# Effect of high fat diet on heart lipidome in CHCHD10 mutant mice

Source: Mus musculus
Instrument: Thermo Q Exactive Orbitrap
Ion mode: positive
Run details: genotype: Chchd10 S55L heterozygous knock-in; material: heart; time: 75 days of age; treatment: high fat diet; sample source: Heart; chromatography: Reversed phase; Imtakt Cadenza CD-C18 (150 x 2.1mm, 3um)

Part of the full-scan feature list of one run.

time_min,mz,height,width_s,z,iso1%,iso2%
14.32,856.5068,7.0e5,16,-,-,-
14.32,705.5234,4.2e5,9,-,-,-
14.32,932.4926,3.7e5,5,-,-,-
14.32,982.5091,3.1e5,8,-,-,-
14.32,973.5060,2.7e5,16,-,-,-
14.34,758.4711,1.9e5,6,-,-,-
14.36,802.5335,8.9e5,21,-,-,-
14.36,736.4894,3.7e5,9,-,-,-
14.36,790.5567,2.9e5,8,-,-,-
14.36,526.4299,2.7e5,8,-,-,-
14.36,675.5424,1.9e5,6,-,-,-
14.38,976.7614,3.1e5,11,-,-,-
14.38,416.3720,2.0e5,36,-,-,-
14.40,773.5289,2.1e5,7,-,-,-
14.40,915.4496,2.0e5,8,-,-,-
14.42,859.5298,3.1e6,12,1,63,-
14.42,903.4941,1.3e6,12,1,64,20
14.42,897.4826,7.5e5,12,1,61,-
14.42,988.4715,3.6e5,11,-,-,-
14.42,774.5645,2.1e5,11,-,-,-
14.43,818.5060,2.3e5,20,1,66,-
14.45,738.5049,4.4e5,12,1,59,-
14.45,817.4947,2.2e5,9,-,-,-
14.47,739.3730,1.9e5,14,-,-,-
14.49,812.5189,1.8e6,13,1,47,-
14.51,783.5653,4.0e5,20,1,31,-
14.53,826.5330,5.5e5,12,1,55,-
14.53,1014.4872,3.4e5,13,-,-,-
14.53,770.5096,3.2e5,11,1,53,-
14.53,930.6028,2.9e5,12,1,49,-
14.53,941.4656,1.9e5,13,1,55,56
14.55,885.5457,3.0e6,12,1,55,19
14.55,929.5096,1.5e6,14,1,54,-
14.55,923.4978,8.1e5,12,1,67,27
14.55,945.4839,2.7e5,13,1,52,-
14.55,991.4802,2.1e5,14,1,48,-
14.55,806.4671,2.0e5,12,1,57,-
14.57,762.5047,3.2e6,13,1,46,13
14.57,784.4852,7.6e5,12,1,52,-
14.59,768.4916,2.4e5,11,1,34,-
